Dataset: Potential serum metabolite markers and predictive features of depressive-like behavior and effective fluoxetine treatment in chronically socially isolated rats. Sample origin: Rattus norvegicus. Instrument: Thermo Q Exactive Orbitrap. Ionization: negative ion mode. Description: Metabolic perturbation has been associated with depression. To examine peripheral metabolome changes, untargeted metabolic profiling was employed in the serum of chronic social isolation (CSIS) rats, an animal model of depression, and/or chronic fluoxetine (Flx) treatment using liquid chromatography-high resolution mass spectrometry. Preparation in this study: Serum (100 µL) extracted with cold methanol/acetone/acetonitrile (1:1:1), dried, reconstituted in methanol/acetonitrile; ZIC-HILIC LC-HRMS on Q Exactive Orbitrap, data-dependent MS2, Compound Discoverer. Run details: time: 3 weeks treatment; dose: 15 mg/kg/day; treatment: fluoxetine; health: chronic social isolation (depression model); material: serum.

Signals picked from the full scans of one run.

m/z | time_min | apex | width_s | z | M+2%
173.0827 | 8.03 | 2.6e4 | 30 | - | -
194.0829 | 8.03 | 2.1e4 | 16 | - | -
166.0519 | 8.03 | 2.1e4 | 20 | - | -
126.0209 | 8.03 | 1.9e4 | 30 | - | -
430.0312 | 8.03 | 1.7e4 | 20 | - | -
189.0409 | 8.03 | 1.7e4 | 23 | - | -
597.3045 | 8.09 | 4.9e5 | 13 | 1 | -
595.2888 | 8.09 | 4.5e5 | 13 | 1 | -
132.8691 | 8.09 | 3.6e5 | 16 | - | -
265.0927 | 8.09 | 3.4e5 | 17 | 1 | 17
242.0521 | 8.09 | 1.9e5 | 16 | - | -
134.8663 | 8.09 | 1.9e5 | 16 | - | -
450.2625 | 8.09 | 1.7e5 | 13 | 1 | -
585.3044 | 8.09 | 1.7e5 | 13 | - | -
160.0414 | 8.09 | 1.4e5 | 10 | - | -
136.8643 | 8.09 | 8.4e4 | 16 | - | -
255.2325 | 8.09 | 6.5e4 | 13 | - | -
304.0131 | 8.09 | 6.5e4 | 17 | - | -
180.8797 | 8.09 | 4.5e4 | 20 | - | -
167.0028 | 8.09 | 4.1e4 | 13 | - | -
135.9721 | 8.09 | 4.0e4 | 20 | - | -
146.0292 | 8.09 | 1.9e4 | 30 | - | -
84.9911 | 8.09 | 1.8e4 | 76 | - | -
175.0619 | 8.09 | 1.7e4 | 23 | - | -
186.0463 | 8.09 | 1.7e4 | 23 | - | -
171.0673 | 8.09 | 1.2e4 | 20 | - | -
215.0334 | 8.14 | 3.5e5 | 20 | - | -
171.1148 | 8.14 | 3.2e5 | 10 | - | -
71.0139 | 8.14 | 1.7e5 | 20 | - | -
165.0790 | 8.14 | 1.1e5 | 10 | - | -
217.0301 | 8.14 | 1.0e5 | 20 | - | -
204.0306 | 8.14 | 4.8e4 | 13 | - | -
102.9498 | 8.14 | 2.3e4 | 40 | - | -
189.9324 | 8.14 | 2.2e4 | 66 | - | -
229.9527 | 8.14 | 2.0e4 | 16 | - | -
285.0614 | 8.20 | 3.0e5 | 13 | - | -
190.9292 | 8.20 | 2.5e5 | 36 | - | -
144.0313 | 8.20 | 1.6e5 | 27 | - | -
635.2841 | 8.20 | 3.6e4 | 13 | - | -
192.9294 | 8.20 | 3.5e4 | 33 | - | -
188.9499 | 8.20 | 3.2e4 | 40 | - | -
146.9244 | 8.20 | 1.7e4 | 27 | - | -
113.9901 | 8.20 | 1.5e4 | 23 | - | -
194.9249 | 8.20 | 1.1e4 | 23 | - | -
850.5612 | 8.25 | 5.8e5 | 17 | - | -
840.5764 | 8.25 | 1.4e5 | 10 | - | -
195.0516 | 8.25 | 7.5e4 | 14 | - | -
144.9605 | 8.25 | 2.3e4 | 36 | - | -
120.0137 | 8.25 | 1.7e4 | 17 | - | -
188.9339 | 8.25 | 1.5e4 | 27 | - | -
870.5864 | 8.31 | 1.3e5 | 13 | 1 | 27
146.9397 | 8.31 | 1.0e5 | 36 | - | -
812.5815 | 8.31 | 8.2e4 | 13 | - | -
89.0304 | 8.31 | 6.3e4 | 30 | - | -
868.5695 | 8.31 | 4.8e4 | 10 | - | -
234.0812 | 8.31 | 3.3e4 | 23 | - | -
816.5766 | 8.37 | 2.1e5 | 10 | 1 | -
800.5455 | 8.37 | 1.9e5 | 13 | 1 | -
310.0965 | 8.37 | 1.3e5 | 13 | - | -
60.4760 | 8.37 | 4.4e4 | 17 | - | -
433.1138 | 8.37 | 3.7e4 | 13 | - | -
794.5319 | 8.37 | 3.0e4 | 13 | - | -
160.0448 | 8.37 | 2.3e4 | 29 | - | -
92.0351 | 8.42 | 4.9e5 | 33 | - | -
147.0463 | 8.42 | 2.9e5 | 13 | - | -
184.0753 | 8.42 | 2.1e5 | 13 | - | -
255.0724 | 8.42 | 2.1e5 | 16 | - | -
788.5455 | 8.42 | 1.9e5 | 13 | - | -
310.0020 | 8.42 | 1.8e5 | 13 | - | -
776.5458 | 8.42 | 1.7e5 | 13 | - | -
774.5301 | 8.42 | 1.6e5 | 13 | - | -
324.0726 | 8.42 | 9.2e4 | 13 | - | -
792.5324 | 8.42 | 6.9e4 | 16 | - | -
89.0368 | 8.42 | 3.9e4 | 40 | - | -
520.2678 | 8.48 | 4.9e5 | 13 | 1 | -
238.0394 | 8.48 | 3.5e5 | 13 | - | -
238.1299 | 8.48 | 2.9e5 | 16 | - | -
233.0782 | 8.48 | 2.7e5 | 10 | - | -
522.2836 | 8.48 | 2.2e5 | 20 | 1 | -
846.5867 | 8.48 | 1.7e5 | 16 | 1 | -
750.5306 | 8.48 | 1.5e5 | 10 | - | -
842.5556 | 8.48 | 1.5e5 | 20 | 1 | -
844.5700 | 8.48 | 1.2e5 | 16 | 1 | -
524.2994 | 8.48 | 1.1e5 | 23 | 1 | -
790.5971 | 8.48 | 1.0e5 | 20 | 1 | -
145.0518 | 8.48 | 5.4e4 | 149 | - | -
816.5366 | 8.48 | 4.7e4 | 23 | - | -
157.0127 | 8.48 | 3.0e4 | 72 | - | -
313.0565 | 8.53 | 5.1e5 | 13 | - | -
188.0937 | 8.53 | 4.1e5 | 13 | - | -
428.1773 | 8.53 | 1.9e5 | 10 | - | -
764.5817 | 8.53 | 1.4e5 | 13 | - | -
299.0983 | 8.53 | 1.2e5 | 13 | - | -
225.5496 | 8.53 | 1.2e5 | 13 | - | -
89.0031 | 8.53 | 1.0e5 | 69 | - | -
452.1056 | 8.53 | 9.6e4 | 13 | - | -
267.0723 | 8.53 | 8.9e4 | 16 | - | -
193.0361 | 8.53 | 4.2e4 | 36 | - | -
89.0486 | 8.53 | 3.5e4 | 40 | - | -
78.9862 | 8.53 | 2.2e4 | 33 | - | -
90.0195 | 8.53 | 2.0e4 | 72 | - | -
285.0826 | 8.59 | 5.6e5 | 13 | - | -
89.0279 | 8.59 | 4.1e5 | 49 | 1 | -
310.1507 | 8.59 | 3.7e5 | 10 | - | -
245.0434 | 8.59 | 3.1e5 | 13 | - | -
220.0831 | 8.59 | 2.8e5 | 13 | - | -
132.8691 | 8.59 | 2.5e5 | 13 | - | -
275.0539 | 8.59 | 2.4e5 | 16 | - | -
239.0776 | 8.59 | 2.4e5 | 13 | - | -
116.9085 | 8.59 | 2.1e5 | 39 | - | -
144.0466 | 8.59 | 2.0e5 | 10 | - | -
118.9054 | 8.59 | 1.9e5 | 39 | - | -
131.0362 | 8.59 | 1.9e5 | 19 | - | -
345.1039 | 8.59 | 1.8e5 | 23 | - | -
157.0991 | 8.59 | 1.5e5 | 10 | - | -
335.0732 | 8.59 | 1.5e5 | 10 | - | -
306.9992 | 8.59 | 1.2e5 | 26 | - | -
272.0623 | 8.59 | 1.2e5 | 10 | - | -
329.1084 | 8.59 | 1.1e5 | 23 | - | -
457.2361 | 8.59 | 1.0e5 | 32 | - | -
182.9976 | 8.59 | 9.4e4 | 10 | - | -
133.0519 | 8.59 | 9.2e4 | 40 | - | -
247.0405 | 8.59 | 8.3e4 | 16 | - | -
89.0343 | 8.59 | 7.5e4 | 29 | - | -
120.9025 | 8.59 | 7.0e4 | 36 | - | -
874.5460 | 8.59 | 6.3e4 | 13 | - | -
135.0355 | 8.59 | 6.2e4 | 29 | - | -
178.8812 | 8.59 | 6.1e4 | 49 | - | -
172.0261 | 8.59 | 5.8e4 | 23 | - | -
308.9963 | 8.59 | 5.8e4 | 23 | - | -
160.8979 | 8.59 | 5.5e4 | 29 | - | -
367.1051 | 8.59 | 5.2e4 | 19 | - | -
433.2360 | 8.59 | 5.2e4 | 26 | - | -
125.0256 | 8.59 | 4.4e4 | 32 | - | -
262.1295 | 8.59 | 4.0e4 | 20 | - | -
162.0500 | 8.59 | 3.7e4 | 42 | - | -
236.0567 | 8.59 | 3.4e4 | 46 | - | -
113.0006 | 8.59 | 3.0e4 | 39 | - | -
180.8795 | 8.59 | 2.9e4 | 23 | - | -
157.8730 | 8.59 | 2.8e4 | 16 | - | -
294.1790 | 8.59 | 2.7e4 | 26 | - | -
309.1192 | 8.59 | 2.7e4 | 32 | - | -
232.0465 | 8.59 | 2.6e4 | 23 | - | -
187.0983 | 8.59 | 2.4e4 | 72 | - | -
117.0207 | 8.64 | 5.8e5 | 26 | 1 | -
147.0310 | 8.64 | 5.7e5 | 46 | - | -
92.0351 | 8.64 | 5.5e5 | 26 | - | -
140.0113 | 8.64 | 5.2e5 | 10 | - | -
126.9372 | 8.64 | 4.2e5 | 23 | - | -
231.9319 | 8.64 | 3.1e5 | 36 | - | -
86.0001 | 8.64 | 2.0e5 | 23 | - | -
230.9971 | 8.64 | 1.9e5 | 32 | - | -
117.0571 | 8.64 | 1.5e5 | 139 | - | -
116.9299 | 8.64 | 1.3e5 | 29 | - | -
161.0102 | 8.64 | 9.8e4 | 32 | - | -
66.0097 | 8.64 | 7.7e4 | 26 | - | -
116.0366 | 8.64 | 6.9e4 | 13 | - | -
122.0261 | 8.64 | 5.8e4 | 102 | - | -
78.9191 | 8.64 | 5.5e4 | 13 | - | -
130.9312 | 8.64 | 5.4e4 | 32 | - | -
240.9791 | 8.64 | 4.7e4 | 36 | - | -
201.0233 | 8.64 | 4.2e4 | 23 | - | -
92.9756 | 8.64 | 3.6e4 | 59 | - | -
179.0482 | 8.64 | 3.0e4 | 32 | - | -
205.0723 | 8.64 | 3.0e4 | 16 | - | -
227.1405 | 8.64 | 2.7e4 | 16 | - | -
95.0147 | 8.64 | 2.6e4 | 23 | - | -
173.0462 | 8.64 | 2.4e4 | 29 | - | -
103.0047 | 8.64 | 2.2e4 | 42 | - | -
149.0504 | 8.64 | 2.2e4 | 19 | - | -
236.1056 | 8.64 | 1.7e4 | 19 | - | -
203.9372 | 8.64 | 1.7e4 | 29 | - | -
83.0254 | 8.69 | 7.8e4 | 26 | - | -
157.0497 | 8.69 | 6.8e4 | 26 | - | -
61.9874 | 8.69 | 2.7e4 | 26 | - | -
114.0210 | 8.69 | 2.6e4 | 36 | - | -
316.0966 | 8.75 | 9.4e4 | 23 | - | -
342.9571 | 8.75 | 7.1e4 | 23 | - | -
356.0989 | 8.75 | 5.3e4 | 13 | - | -
293.0490 | 8.75 | 4.6e4 | 36 | - | -
112.9870 | 8.80 | 6.0e5 | 46 | - | -
857.6755 | 8.80 | 5.4e5 | 16 | 1 | 24
855.6605 | 8.80 | 3.7e5 | 10 | 1 | -
430.1729 | 8.80 | 1.2e5 | 13 | - | -
179.0528 | 8.80 | 5.9e4 | 10 | - | -
138.0320 | 8.80 | 3.1e4 | 42 | - | -
127.0162 | 8.80 | 2.9e4 | 23 | - | -
118.0524 | 8.80 | 2.2e4 | 33 | - | -
276.0174 | 8.86 | 3.8e5 | 13 | - | -
829.6445 | 8.86 | 2.1e5 | 13 | 1 | -
190.1093 | 8.86 | 1.9e5 | 13 | - | -
137.1056 | 8.86 | 1.9e5 | 32 | - | -
831.6589 | 8.86 | 1.1e5 | 20 | 1 | -
266.0881 | 8.86 | 1.0e5 | 13 | - | -
223.0400 | 8.86 | 1.0e5 | 13 | - | -
140.9873 | 8.86 | 5.6e4 | 36 | - | -
180.0671 | 8.86 | 4.2e4 | 13 | - | -
131.0474 | 8.86 | 2.8e4 | 46 | - | -
144.0394 | 8.86 | 1.7e4 | 23 | - | -
775.5968 | 8.91 | 2.3e5 | 13 | - | -
773.5824 | 8.91 | 1.6e5 | 13 | - | -
198.1143 | 8.91 | 6.2e4 | 13 | - | -
71.0139 | 8.96 | 4.3e5 | 20 | - | -
733.5506 | 8.96 | 2.7e5 | 13 | 1 | -
293.1758 | 8.96 | 1.1e5 | 52 | - | -
163.0623 | 8.96 | 7.3e4 | 56 | - | -
159.0673 | 8.96 | 4.3e4 | 66 | - | -
148.0346 | 8.96 | 2.9e4 | 39 | - | -
146.0470 | 8.96 | 2.3e4 | 42 | - | -
126.0209 | 8.96 | 2.2e4 | 29 | - | -
112.0166 | 8.96 | 2.0e4 | 26 | - | -
300.0393 | 9.02 | 4.1e5 | 13 | 1 | -
748.4255 | 9.02 | 2.6e5 | 17 | - | -
616.3631 | 9.07 | 4.6e5 | 13 | - | -
132.8690 | 9.07 | 2.5e5 | 13 | - | -
62.7044 | 9.07 | 7.4e4 | 10 | - | -
98.0257 | 9.07 | 3.0e4 | 59 | - | -
140.0365 | 9.07 | 2.6e4 | 56 | - | -
62.9294 | 9.13 | 5.2e5 | 10 | - | -
63.2648 | 9.13 | 5.1e5 | 10 | - | -
506.3251 | 9.13 | 4.9e5 | 17 | 1 | -
612.3879 | 9.13 | 4.2e5 | 13 | - | -
266.0880 | 9.13 | 2.6e5 | 10 | - | -
610.3723 | 9.13 | 1.4e5 | 13 | - | -
60.0376 | 9.13 | 1.0e5 | 13 | - | -
265.1194 | 9.13 | 5.4e4 | 17 | - | -
60.0372 | 9.13 | 4.6e4 | 13 | - | -
89.0426 | 9.13 | 2.4e4 | 52 | - | -
256.0594 | 9.18 | 4.4e5 | 13 | - | -
62.8169 | 9.18 | 4.0e5 | 13 | - | -
608.3571 | 9.18 | 3.8e5 | 13 | - | -
227.0777 | 9.18 | 3.4e5 | 13 | - | -
328.1072 | 9.18 | 2.8e5 | 10 | - | -
744.3935 | 9.18 | 2.1e5 | 13 | - | -
562.3152 | 9.18 | 1.9e5 | 13 | 1 | -
552.3306 | 9.18 | 1.5e5 | 13 | - | -
258.0566 | 9.18 | 1.4e5 | 13 | - | -
494.3254 | 9.18 | 1.2e5 | 13 | - | -
62.9285 | 9.18 | 1.1e5 | 13 | - | -
141.0858 | 9.18 | 1.1e5 | 13 | - | -
584.3570 | 9.24 | 5.6e5 | 17 | 1 | -
720.3943 | 9.24 | 3.5e5 | 13 | - | -
154.0587 | 9.24 | 3.3e5 | 13 | - | -
255.2329 | 9.24 | 2.3e5 | 20 | 1 | -
135.0859 | 9.24 | 1.9e5 | 10 | - | -
182.0137 | 9.24 | 1.1e5 | 10 | - | -
135.3366 | 9.24 | 4.9e4 | 10 | - | -
582.3387 | 9.24 | 4.5e4 | 20 | - | -
544.3177 | 9.29 | 3.1e5 | 13 | 1 | 31
231.9320 | 9.29 | 2.7e5 | 32 | - | -
466.2937 | 9.29 | 2.7e5 | 16 | - | -
478.2928 | 9.29 | 2.0e5 | 13 | - | -
184.0986 | 9.29 | 1.9e5 | 13 | - | -
734.3650 | 9.29 | 1.8e5 | 16 | - | -
172.9934 | 9.29 | 6.9e4 | 16 | - | -
89.0151 | 9.29 | 5.9e4 | 43 | - | -
91.0317 | 9.29 | 5.6e4 | 49 | - | -
578.3017 | 9.35 | 5.4e5 | 23 | 1 | 23
518.2827 | 9.35 | 4.3e5 | 13 | - | -
173.0098 | 9.35 | 4.1e5 | 13 | - | -
187.1097 | 9.35 | 1.2e5 | 16 | - | -
738.3980 | 9.35 | 9.4e4 | 13 | - | -
155.8753 | 9.35 | 8.1e4 | 33 | - | -
175.0367 | 9.35 | 8.0e4 | 13 | - | -
221.9027 | 9.35 | 7.7e4 | 16 | - | -
152.0495 | 9.35 | 7.7e4 | 13 | - | -
378.2414 | 9.40 | 6.0e5 | 20 | - | -
89.0221 | 9.40 | 4.3e5 | 52 | - | -
285.0615 | 9.40 | 3.8e5 | 23 | - | -
594.2967 | 9.40 | 3.1e5 | 13 | - | -
380.2572 | 9.40 | 2.7e5 | 16 | - | -
86.0001 | 9.40 | 2.2e5 | 16 | - | -
376.2259 | 9.40 | 1.1e5 | 13 | - | -
213.8897 | 9.40 | 1.0e5 | 13 | - | -
326.1246 | 9.40 | 9.6e4 | 13 | - | -
116.9299 | 9.40 | 7.7e4 | 13 | - | -
96.0099 | 9.40 | 5.8e4 | 20 | - | -
93.0099 | 9.40 | 4.1e4 | 20 | - | -
313.0565 | 9.46 | 5.0e5 | 13 | - | -
72.9432 | 9.46 | 4.0e5 | 19 | - | -
315.0931 | 9.46 | 2.2e5 | 32 | - | -
215.0536 | 9.57 | 4.2e5 | 22 | - | -
215.0105 | 9.57 | 2.7e5 | 19 | - | -
328.1170 | 9.57 | 2.6e5 | 26 | - | -
152.9875 | 9.57 | 2.5e5 | 13 | - | -
700.1699 | 9.57 | 7.3e4 | 32 | - | -
343.8917 | 9.62 | 5.4e5 | 22 | - | -
127.8715 | 9.62 | 5.2e5 | 13 | - | -
217.0162 | 9.62 | 4.9e5 | 19 | - | -
85.0299 | 9.62 | 4.8e5 | 16 | - | -
205.8404 | 9.62 | 4.4e5 | 19 | - | -
207.8378 | 9.62 | 4.1e5 | 26 | - | -
292.1404 | 9.62 | 3.5e5 | 29 | - | -
216.9442 | 9.62 | 2.2e5 | 13 | - | -
91.9745 | 9.62 | 1.6e5 | 19 | - | -
95.0147 | 9.62 | 1.5e5 | 16 | - | -
89.0024 | 9.62 | 1.2e5 | 58 | - | -
176.0290 | 9.62 | 1.1e5 | 39 | - | -
215.0674 | 9.67 | 5.7e5 | 16 | - | -
165.0414 | 9.67 | 5.5e5 | 16 | - | -
376.0395 | 9.67 | 4.7e5 | 16 | - | -
130.0886 | 9.67 | 4.6e5 | 32 | - | -
715.1126 | 9.67 | 4.3e5 | 13 | - | -
321.0386 | 9.67 | 4.1e5 | 26 | - | -
94.9259 | 9.67 | 3.8e5 | 48 | - | -
323.0364 | 9.67 | 3.8e5 | 19 | - | -
717.1103 | 9.67 | 3.7e5 | 13 | - | -
215.0577 | 9.67 | 3.3e5 | 16 | - | -
374.0422 | 9.67 | 2.7e5 | 19 | - | -
537.0462 | 9.67 | 2.7e5 | 16 | - | -
268.0360 | 9.67 | 2.6e5 | 19 | - | -
214.9970 | 9.67 | 2.6e5 | 29 | - | -
99.0097 | 9.67 | 2.5e5 | 19 | - | -
535.0487 | 9.67 | 2.5e5 | 19 | - | -
539.0432 | 9.67 | 2.3e5 | 19 | - | -
155.0128 | 9.67 | 2.1e5 | 19 | - | -
291.0666 | 9.67 | 2.0e5 | 13 | - | -
73.0296 | 9.67 | 1.9e5 | 32 | - | -
125.0256 | 9.67 | 1.7e5 | 16 | - | -
484.0426 | 9.67 | 1.6e5 | 26 | - | -
378.0364 | 9.67 | 1.4e5 | 16 | - | -
533.0520 | 9.67 | 1.2e5 | 19 | - | -
588.0519 | 9.67 | 1.1e5 | 26 | - | -
83.0143 | 9.67 | 9.9e4 | 19 | - | -
92.9288 | 9.72 | 6.0e5 | 48 | - | -
223.0462 | 9.72 | 2.6e5 | 22 | - | -
482.0459 | 9.72 | 1.8e5 | 26 | - | -
202.1085 | 9.72 | 1.8e5 | 19 | - | -
96.9230 | 9.72 | 8.3e4 | 35 | - | -
194.0774 | 9.78 | 5.6e5 | 10 | - | -
192.0522 | 9.78 | 5.3e5 | 16 | - | -
460.9923 | 9.78 | 5.0e5 | 23 | - | -
517.9894 | 9.78 | 3.6e5 | 19 | - | -
418.5162 | 9.78 | 2.2e5 | 13 | - | -
209.0677 | 9.78 | 2.1e5 | 10 | - | -
259.8158 | 9.78 | 2.0e5 | 19 | - | -
417.5172 | 9.78 | 1.6e5 | 10 | - | -
421.5117 | 9.78 | 1.6e5 | 19 | - | -
500.0169 | 9.78 | 8.8e4 | 19 | - | -
511.9973 | 9.78 | 7.6e4 | 19 | - | -
245.1142 | 9.83 | 2.7e5 | 13 | - | -
597.4944 | 9.83 | 2.2e5 | 19 | - | -
838.0075 | 9.83 | 1.8e5 | 19 | - | -
293.0101 | 9.83 | 1.2e5 | 13 | - | -
543.4922 | 9.83 | 1.1e5 | 16 | - | -
327.4857 | 9.89 | 4.0e5 | 19 | - | -
515.9931 | 9.89 | 3.4e5 | 23 | - | -
257.0550 | 9.89 | 2.9e5 | 13 | - | -
461.9910 | 9.89 | 2.9e5 | 16 | - | -
596.4957 | 9.89 | 2.8e5 | 19 | - | -
622.9976 | 9.89 | 2.7e5 | 19 | - | -
595.4975 | 9.89 | 2.5e5 | 16 | - | -
695.9992 | 9.89 | 1.5e5 | 13 | - | -
499.6551 | 9.89 | 1.0e5 | 16 | - | -
89.0298 | 9.89 | 9.3e4 | 45 | - | -
326.4872 | 9.89 | 7.7e4 | 13 | - | -
355.9844 | 9.94 | 6.1e5 | 16 | - | -
257.8196 | 9.94 | 4.8e5 | 19 | - | -
299.9855 | 9.94 | 4.7e5 | 19 | - | -
61.9882 | 9.94 | 4.1e5 | 52 | - | -
463.9874 | 9.94 | 3.1e5 | 19 | - | -
407.9890 | 9.94 | 2.8e5 | 19 | - | -
358.9799 | 9.94 | 2.8e5 | 19 | - | -
436.4871 | 9.94 | 2.7e5 | 16 | - | -
623.9962 | 9.94 | 2.6e5 | 16 | - | -
408.9871 | 9.94 | 2.4e5 | 16 | - | -
696.6638 | 9.94 | 2.3e5 | 13 | - | -
695.3327 | 9.94 | 2.2e5 | 13 | - | -
498.9910 | 9.94 | 2.1e5 | 16 | - | -
836.0090 | 9.94 | 2.0e5 | 16 | - | -
498.3252 | 9.94 | 1.9e5 | 16 | - | -
783.0053 | 9.94 | 1.9e5 | 13 | - | -
625.9938 | 9.94 | 1.6e5 | 13 | - | -
544.4915 | 9.94 | 1.6e5 | 13 | - | -
381.4867 | 9.94 | 1.4e5 | 16 | - | -
621.0007 | 9.94 | 1.2e5 | 16 | - | -
694.6685 | 9.94 | 1.2e5 | 13 | - | -
307.9739 | 9.94 | 1.2e5 | 16 | - | -
487.4934 | 9.94 | 1.1e5 | 19 | - | -
219.8461 | 9.94 | 1.1e5 | 16 | - | -
599.4929 | 9.94 | 1.0e5 | 19 | - | -
840.0041 | 9.94 | 1.0e5 | 13 | - | -
438.4845 | 9.94 | 9.9e4 | 16 | - | -
542.4938 | 9.94 | 9.0e4 | 16 | - | -
568.9946 | 9.94 | 9.0e4 | 16 | - | -
134.8662 | 9.99 | 6.1e5 | 16 | - | -
125.8743 | 9.99 | 5.9e5 | 10 | - | -
127.9447 | 9.99 | 5.1e5 | 10 | - | -
127.8714 | 9.99 | 3.5e5 | 13 | - | -
91.9674 | 9.99 | 3.1e5 | 16 | - | -
159.8463 | 9.99 | 2.6e5 | 13 | - | -
178.9506 | 9.99 | 2.4e5 | 16 | - | -
110.9182 | 9.99 | 2.3e5 | 16 | - | -
84.9517 | 9.99 | 2.2e5 | 19 | - | -
126.8822 | 9.99 | 2.0e5 | 16 | - | -
176.9533 | 9.99 | 2.0e5 | 13 | - | -
98.9500 | 9.99 | 1.4e5 | 16 | - | -
180.9475 | 9.99 | 1.2e5 | 13 | - | -
126.9995 | 9.99 | 1.1e5 | 19 | - | -
434.4903 | 9.99 | 1.0e5 | 16 | - | -
